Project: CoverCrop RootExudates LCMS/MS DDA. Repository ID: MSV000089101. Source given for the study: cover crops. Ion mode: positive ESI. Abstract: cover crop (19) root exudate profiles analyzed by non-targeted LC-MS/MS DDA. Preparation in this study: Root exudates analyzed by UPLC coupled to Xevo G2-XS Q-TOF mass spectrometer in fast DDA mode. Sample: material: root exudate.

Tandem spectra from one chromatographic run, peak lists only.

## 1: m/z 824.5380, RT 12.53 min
72.0880 = 26
117.0927 = 81
270.0741 = 21
419.2500 = 48
447.1274 = 23
487.2425 = 35
573.7531 = 28
588.9962 = 22
589.4347 = 21
599.6583 = 21
679.4431 = 23
682.3155 = 29
693.7642 = 21
700.5663 = 23
712.1059 = 21
755.4824 = 29
807.5870 = 23
824.5504 = 999

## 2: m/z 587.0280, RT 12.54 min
149.1371 = 724
213.1286 = 490
227.1466 = 431
233.1700 = 392
287.0341 = 392
300.2581 = 392
316.2659 = 411
339.0433 = 548
363.2148 = 392
385.0712 = 372
387.2431 = 724
420.9616 = 451
427.2601 = 646
433.2499 = 392
444.7852 = 392
473.3277 = 626
498.9652 = 451
524.3406 = 392
546.3845 = 921
546.9883 = 392
547.3400 = 392
548.6183 = 999

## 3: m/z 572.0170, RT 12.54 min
133.0656 = 259
202.1241 = 858
243.0162 = 341
243.0545 = 270
274.7782 = 247
316.1495 = 212
320.0061 = 235
327.9261 = 341
397.0239 = 212
415.2785 = 235
444.9773 = 376
446.1760 = 329
481.2677 = 282
499.3796 = 212
510.3634 = 223
512.4202 = 423
524.8318 = 999
537.3936 = 282
544.0079 = 235

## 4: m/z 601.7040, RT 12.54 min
133.0921 = 583
157.0991 = 395
157.1280 = 458
167.1140 = 395
175.1309 = 416
197.1764 = 708
249.1111 = 687
260.1658 = 999
264.1566 = 395
265.1618 = 395
312.2180 = 687
318.2069 = 437
356.6629 = 437
373.2145 = 604
425.0591 = 395
465.8997 = 479
512.1235 = 604
531.3140 = 395
533.4749 = 416
545.3471 = 541
549.3187 = 437
558.3844 = 521

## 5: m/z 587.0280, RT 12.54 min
147.1024 = 151
149.0176 = 106
153.0920 = 117
184.0506 = 117
238.9023 = 117
288.2781 = 156
301.0711 = 112
309.1326 = 106
310.0108 = 106
338.2061 = 134
351.0821 = 145
367.2397 = 184
379.3446 = 145
448.4723 = 123
518.6655 = 123
525.3351 = 117
529.1903 = 123
543.9373 = 162
552.4211 = 106
559.2670 = 123
570.1902 = 117
587.0271 = 999

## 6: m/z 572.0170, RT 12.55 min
123.9404 = 796
175.1086 = 261
198.1353 = 362
220.1383 = 289
233.0738 = 289
248.1375 = 391
289.0968 = 362
315.1752 = 261
330.2818 = 275
379.7725 = 261
407.2375 = 289
415.2208 = 304
424.7611 = 304
469.8887 = 304
474.3726 = 376
512.4471 = 999
514.2051 = 420
532.1440 = 275

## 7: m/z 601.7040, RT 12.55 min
89.0536 = 425
133.0843 = 444
243.9483 = 388
264.1633 = 721
268.8786 = 999
277.2647 = 370
283.8351 = 370
284.9599 = 370
289.1909 = 352
318.2361 = 388
359.1938 = 370
361.2444 = 647
459.2378 = 352
464.7814 = 370
481.3318 = 352
511.4164 = 388
528.3776 = 518
531.2866 = 370
553.0259 = 999
574.0118 = 592
584.4078 = 629
591.3868 = 462

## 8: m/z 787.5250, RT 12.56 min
265.1656 = 45
283.0446 = 26
373.0057 = 84
380.3484 = 23
463.0673 = 26
506.2491 = 35
507.1176 = 30
514.4747 = 26
546.4634 = 72
573.4187 = 27
584.4061 = 24
620.1786 = 28
700.9489 = 38
705.9648 = 46
712.4125 = 52
752.3644 = 26
759.0287 = 38
766.4822 = 27
767.8366 = 34
772.4738 = 30
781.4897 = 29
787.5208 = 999

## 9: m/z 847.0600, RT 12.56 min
242.2067 = 44
259.1570 = 34
350.2560 = 29
352.1961 = 31
423.2725 = 31
507.8308 = 29
521.1852 = 31
597.4504 = 32
643.9017 = 40
661.5085 = 29
695.0752 = 32
706.4434 = 39
755.8820 = 31
770.3714 = 29
789.4166 = 84
801.6246 = 35
805.4586 = 32
806.2838 = 40
843.8198 = 39
847.0640 = 999

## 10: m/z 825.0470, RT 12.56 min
140.0693 = 24
257.1458 = 51
263.2374 = 21
427.8518 = 20
432.7780 = 18
447.3070 = 20
482.2780 = 21
517.2343 = 24
549.3395 = 18
552.2861 = 29
607.3281 = 18
637.3638 = 23
650.4312 = 26
656.5123 = 22
727.3371 = 31
732.9505 = 19
738.0203 = 36
755.0439 = 21
815.9537 = 20
818.0334 = 21
820.2018 = 20
825.0472 = 999

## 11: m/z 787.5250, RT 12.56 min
175.1307 = 26
190.1378 = 54
303.1616 = 30
379.0248 = 38
392.8866 = 34
410.0921 = 38
427.1852 = 26
481.3360 = 49
498.1532 = 28
501.3262 = 26
521.2985 = 26
537.8855 = 76
572.2468 = 31
636.9376 = 28
663.4644 = 39
700.4461 = 28
703.5003 = 31
737.4895 = 47
746.9700 = 30
751.5269 = 27
770.6717 = 26
787.5269 = 999

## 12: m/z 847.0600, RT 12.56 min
259.0583 = 31
380.2119 = 24
562.2789 = 24
568.1908 = 21
619.6009 = 33
630.7412 = 41
737.4757 = 21
742.2935 = 25
762.4794 = 21
763.5080 = 21
802.1155 = 39
806.4734 = 24
836.5661 = 32
844.3261 = 24
847.0558 = 999
